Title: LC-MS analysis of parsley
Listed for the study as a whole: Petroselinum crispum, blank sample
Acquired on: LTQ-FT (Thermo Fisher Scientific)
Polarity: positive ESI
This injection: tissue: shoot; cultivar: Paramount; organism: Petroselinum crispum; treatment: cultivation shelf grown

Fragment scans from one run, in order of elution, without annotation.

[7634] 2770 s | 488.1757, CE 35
# vs over 50%
359.1539
# s 20 to 50%
307.1317 / 339.1896 / 340.1363 / 470.3452
# m 5 to 20%
333.1609 / 444.3700 / 469.2341
# w up to 5%
428.1884 / 460.5323

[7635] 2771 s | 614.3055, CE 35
# vs over 50%
450.2730 / 595.3619 / 596.4731
# s 20 to 50%
301.2823 / 432.1739 / 434.3171
# m 5 to 20%
328.3685 / 452.4515 / 485.3105 / 569.8269

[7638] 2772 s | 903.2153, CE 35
# vs over 50%
565.2182 / 866.3097 / 884.2217 / 885.2092
# s 20 to 50%
317.1740 / 359.2986 / 547.1230 / 655.2534
# m 5 to 20%
434.2725 / 878.5788

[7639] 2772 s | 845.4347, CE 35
# vs over 50%
784.8246 / 801.5173 / 826.6755 / 827.3196
# s 20 to 50%
487.4063 / 498.9212 / 643.6014 / 702.3564 / 787.7222 / 805.9347

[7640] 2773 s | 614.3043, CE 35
# vs over 50%
450.4055 / 595.3315 / 596.3295
# s 20 to 50%
437.3005 / 449.7997 / 452.1663 / 569.3787 / 578.3073 / 598.3221 / 604.2335

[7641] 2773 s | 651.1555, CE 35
# vs over 50%
271.0835 / 519.1871
# m 5 to 20%
433.2406 / 565.1859 / 632.3679 / 633.2950
# w up to 5%
403.1721 / 475.2189

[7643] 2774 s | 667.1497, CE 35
# vs over 50%
287.0933 / 535.1360
# w up to 5%
648.3524

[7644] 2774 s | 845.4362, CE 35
# vs over 50%
684.5587 / 713.4130 / 783.9097 / 801.4094 / 827.3384
# s 20 to 50%
561.5674 / 683.3416 / 759.5045 / 765.7269 / 828.0018

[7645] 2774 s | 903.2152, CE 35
# vs over 50%
317.2159 / 565.2517 / 884.2037
# s 20 to 50%
359.1312 / 425.3384 / 655.0388 / 866.2908 / 885.1901
# m 5 to 20%
840.2485 / 867.3891

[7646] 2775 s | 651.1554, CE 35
# vs over 50%
271.0578 / 519.1440
# m 5 to 20%
433.1524 / 565.1796 / 632.3177 / 633.3611
# w up to 5%
475.2651

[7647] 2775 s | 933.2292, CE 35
# vs over 50%
317.1343 / 565.2867
# s 20 to 50%
685.1989 / 855.2960 / 915.3577 / 923.3549
# m 5 to 20%
359.2554 / 734.5532 / 757.3942 / 920.7148

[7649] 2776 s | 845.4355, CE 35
# vs over 50%
801.2875 / 827.1909
# s 20 to 50%
637.2032
# m 5 to 20%
555.3718 / 579.3531 / 682.5638 / 688.4529 / 712.2415 / 756.0534 / 780.3143

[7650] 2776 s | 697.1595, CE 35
# vs over 50%
317.0978
# s 20 to 50%
565.2617
# m 5 to 20%
302.1181 / 611.2791
# w up to 5%
479.1707 / 521.2327

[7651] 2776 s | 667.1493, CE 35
# vs over 50%
287.1186 / 535.1418
# s 20 to 50%
288.1816 / 536.2333
# m 5 to 20%
649.2794
# w up to 5%
635.2668

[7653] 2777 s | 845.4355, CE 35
# vs over 50%
670.1472 / 810.4883 / 828.6563
# s 20 to 50%
489.6810 / 575.4031 / 579.5502 / 735.8179 / 773.2358 / 792.4464 / 803.5109

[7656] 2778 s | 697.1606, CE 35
# vs over 50%
317.1042
# s 20 to 50%
565.2198
# m 5 to 20%
302.0835 / 611.2237
# w up to 5%
479.0861 / 521.1605

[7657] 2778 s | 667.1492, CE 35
# vs over 50%
287.0898 / 535.1220
# s 20 to 50%
288.1294 / 536.2018
# m 5 to 20%
649.2582

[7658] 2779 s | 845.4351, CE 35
# vs over 50%
802.3583 / 813.5368 / 828.2791
# s 20 to 50%
557.2982 / 621.4993 / 672.4875 / 678.6160 / 753.1544 / 779.5444 / 791.4734

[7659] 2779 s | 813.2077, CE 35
# vs over 50%
271.1059 / 549.1240 / 681.2341 / 795.3646
# s 20 to 50%
301.1559 / 519.2022 / 651.4849 / 673.0073 / 746.7349 / 794.4800

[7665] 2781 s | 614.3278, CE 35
# vs over 50%
450.3502
# s 20 to 50%
432.1794 / 596.3144
# m 5 to 20%
252.1156 / 270.3043 / 408.1385 / 452.3720 / 462.9772 / 570.2919 / 595.4435

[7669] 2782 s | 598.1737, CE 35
# vs over 50%
301.1195 / 302.0939 / 303.1158 / 465.1050
# s 20 to 50%
464.0969
# m 5 to 20%
304.1498 / 463.1325 / 466.1241
# w up to 5%
434.3962 / 435.2705

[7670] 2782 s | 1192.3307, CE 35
# vs over 50%
766.1830 / 882.8577 / 1014.1605 / 1043.9445 / 1059.5754
# s 20 to 50%
671.7238 / 702.3621 / 806.5976 / 920.5504 / 1041.4277

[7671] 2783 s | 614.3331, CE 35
# vs over 50%
450.2996
# s 20 to 50%
432.1649 / 452.3265 / 570.3869
# m 5 to 20%
252.1647 / 270.2198 / 468.3489 / 471.2723 / 595.2654 / 596.5378

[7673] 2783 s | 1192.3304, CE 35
# vs over 50%
1147.3372
# s 20 to 50%
511.4727 / 667.3945 / 1015.1482 / 1084.6350 / 1124.3519 / 1159.3027 / 1173.3418 / 1174.6167
# m 5 to 20%
799.4841

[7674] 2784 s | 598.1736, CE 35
# vs over 50%
301.1050 / 302.1502 / 303.1083
# s 20 to 50%
304.1434 / 464.2065 / 465.1839 / 466.1361
# m 5 to 20%
463.2216
# w up to 5%
435.1525 / 436.1946

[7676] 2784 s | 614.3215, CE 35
# vs over 50%
450.3031
# s 20 to 50%
252.1956 / 432.2761
# m 5 to 20%
270.2231 / 408.4330 / 452.4202 / 549.3345 / 569.8482 / 570.5608 / 596.4171

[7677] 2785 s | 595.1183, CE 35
# vs over 50%
301.1218
# s 20 to 50%
463.1121

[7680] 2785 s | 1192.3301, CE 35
# vs over 50%
1133.5525
# s 20 to 50%
394.2542 / 499.2054 / 597.2085 / 1045.0415 / 1088.3417 / 1102.6426 / 1121.8182 / 1135.3489 / 1147.8779

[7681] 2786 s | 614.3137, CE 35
# vs over 50%
450.2973
# m 5 to 20%
252.1532 / 270.1201 / 427.1568 / 432.2650 / 452.2651 / 467.6732 / 569.2761 / 595.2462 / 596.3865

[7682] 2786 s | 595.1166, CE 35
# vs over 50%
301.0944
# s 20 to 50%
463.1201

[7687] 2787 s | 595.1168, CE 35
# vs over 50%
301.0952
# s 20 to 50%
463.0905

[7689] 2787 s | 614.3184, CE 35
# vs over 50%
450.2535
# s 20 to 50%
252.1747 / 432.2201 / 452.2695
# m 5 to 20%
270.1527 / 288.2576 / 569.4617 / 570.4186 / 595.4195 / 596.5281

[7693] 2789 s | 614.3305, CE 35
# vs over 50%
450.2845
# s 20 to 50%
252.0767 / 432.2576 / 452.3578
# m 5 to 20%
270.1665 / 301.3115 / 544.2528 / 570.4038 / 595.3216 / 596.3664

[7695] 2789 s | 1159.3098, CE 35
# vs over 50%
983.4067 / 1139.1249 / 1140.5201
# s 20 to 50%
367.0095 / 705.6155 / 874.6224 / 970.7246 / 997.5215 / 1027.3579 / 1033.6230

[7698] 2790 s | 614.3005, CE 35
# vs over 50%
450.3654
# s 20 to 50%
252.1955 / 432.3105
# m 5 to 20%
270.1487 / 452.2769 / 475.7133 / 569.2621 / 570.4752 / 595.2797 / 596.4516

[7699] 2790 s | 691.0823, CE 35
# vs over 50%
270.0695 / 420.2623 / 540.4085
# s 20 to 50%
288.3295 / 379.3629 / 439.1358 / 457.3269 / 510.3611 / 658.9821 / 660.1299

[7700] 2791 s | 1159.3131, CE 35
# vs over 50%
1138.0195 / 1140.3767
# s 20 to 50%
606.4857 / 798.2399 / 855.0150 / 951.1128 / 962.5209 / 996.6210 / 1064.2389 / 1114.2906

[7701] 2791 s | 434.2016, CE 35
# vs over 50%
389.2895
# s 20 to 50%
248.8732 / 388.6759 / 390.2805 / 416.2878
# m 5 to 20%
133.0720 / 271.1207 / 272.1192 / 415.3486 / 425.4710

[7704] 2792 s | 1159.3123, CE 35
# vs over 50%
634.2200 / 883.0338 / 983.3022 / 1082.6946 / 1110.5157 / 1140.5845
# s 20 to 50%
826.0693 / 996.8934 / 1005.1754 / 1026.3942

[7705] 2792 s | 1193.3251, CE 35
# vs over 50%
1019.9862 / 1114.9462 / 1147.9568 / 1156.5784
# s 20 to 50%
598.4071 / 765.1764 / 917.1748 / 1088.2037 / 1149.7300 / 1169.2002

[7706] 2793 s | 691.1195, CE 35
# vs over 50%
270.2819 / 420.3140 / 558.3456 / 672.5175
# s 20 to 50%
288.1815 / 421.1966 / 540.3946 / 673.4700
# m 5 to 20%
337.3046 / 402.4193

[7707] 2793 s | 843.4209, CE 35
# vs over 50%
821.7717 / 825.5380 / 831.2211
# s 20 to 50%
549.3868 / 639.4106 / 653.2581 / 667.5163 / 681.2874 / 744.1776 / 826.8414

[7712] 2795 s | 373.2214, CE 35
# vs over 50%
211.1658
# s 20 to 50%
193.1451
# m 5 to 20%
119.0794 / 135.1575 / 175.0951 / 355.2836

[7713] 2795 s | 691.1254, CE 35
# vs over 50%
270.2060 / 420.2656 / 558.2996 / 672.4211
# s 20 to 50%
379.2411 / 384.2853 / 540.2939 / 659.4772 / 673.4071
# m 5 to 20%
271.2365

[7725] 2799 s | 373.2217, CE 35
# vs over 50%
211.0521 / 355.2997
# s 20 to 50%
336.4047 / 354.6684
# m 5 to 20%
118.9539 / 175.0948 / 323.0366 / 343.2373 / 346.6651 / 358.2216

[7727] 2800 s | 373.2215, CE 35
# vs over 50%
211.1009
# s 20 to 50%
135.0069 / 193.1240
# m 5 to 20%
119.0844 / 174.9719 / 329.2414 / 341.1688 / 355.2330
# w up to 5%
109.0085 / 215.0531

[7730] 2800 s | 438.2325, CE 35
# vs over 50%
241.0363 / 258.9397 / 295.1189 / 420.4671
# s 20 to 50%
288.9406
# m 5 to 20%
132.9403 / 223.0437 / 257.8902 / 299.0984 / 419.4320

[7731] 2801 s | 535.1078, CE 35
# vs over 50%
287.1424
# s 20 to 50%
449.1554
# w up to 5%
491.1042

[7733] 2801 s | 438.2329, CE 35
# vs over 50%
241.0379 / 258.7705 / 295.1127
# s 20 to 50%
289.1187
# m 5 to 20%
133.0396 / 151.0430 / 223.1313 / 299.1199 / 419.3318 / 419.9385

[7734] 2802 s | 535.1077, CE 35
# vs over 50%
287.1004
# s 20 to 50%
449.1001
# w up to 5%
491.1940

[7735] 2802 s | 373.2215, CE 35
# vs over 50%
211.1997 / 212.1046
# s 20 to 50%
193.0900 / 194.1757
# m 5 to 20%
119.0648 / 135.0177 / 136.0521 / 175.0669 / 176.1609 / 356.2092

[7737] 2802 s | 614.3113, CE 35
# vs over 50%
450.3209
# s 20 to 50%
432.3080 / 596.3488
# m 5 to 20%
252.2483 / 270.2115 / 452.4358 / 471.1768 / 560.4557 / 570.3972 / 595.3416

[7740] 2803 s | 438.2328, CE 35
# vs over 50%
241.1299 / 258.7769 / 295.0272 / 420.2216
# s 20 to 50%
289.0796
# m 5 to 20%
193.1524 / 205.0908 / 223.0891 / 288.2608 / 421.0549

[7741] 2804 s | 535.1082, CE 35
# vs over 50%
287.1112
# s 20 to 50%
449.1046
# w up to 5%
491.1628 / 517.1050

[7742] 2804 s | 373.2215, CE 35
# vs over 50%
211.1840 / 212.1611 / 356.1873
# s 20 to 50%
194.1837
# m 5 to 20%
135.0637 / 136.1536 / 176.1035 / 193.1007 / 330.4074 / 346.2756

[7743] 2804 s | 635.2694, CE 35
# vs over 50%
617.3325
# s 20 to 50%
616.3469
# m 5 to 20%
303.1408 / 464.3398 / 508.3128 / 573.6053 / 588.2222 / 591.4401 / 598.4540 / 599.3661

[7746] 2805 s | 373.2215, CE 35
# vs over 50%
211.0839 / 212.1124
# s 20 to 50%
193.0578 / 194.2086
# m 5 to 20%
119.0649 / 135.0786 / 136.0966 / 175.1253 / 176.0975 / 356.1965

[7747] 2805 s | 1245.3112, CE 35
# vs over 50%
752.3530 / 948.4918 / 1162.7971 / 1200.4128
# s 20 to 50%
817.1253 / 957.0343 / 1190.2788 / 1226.5366
# m 5 to 20%
597.5601 / 1156.6992

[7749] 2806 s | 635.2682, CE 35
# vs over 50%
617.3299
# s 20 to 50%
616.4332
# m 5 to 20%
303.2726 / 329.2398 / 464.1386 / 508.0810 / 573.4997 / 591.2989 / 598.3094 / 599.4133

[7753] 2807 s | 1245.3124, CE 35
# vs over 50%
877.5359 / 992.9258 / 1226.4634
# s 20 to 50%
861.5730 / 1112.3679
# m 5 to 20%
722.0753 / 917.3397 / 970.0021 / 1080.3071 / 1113.6041
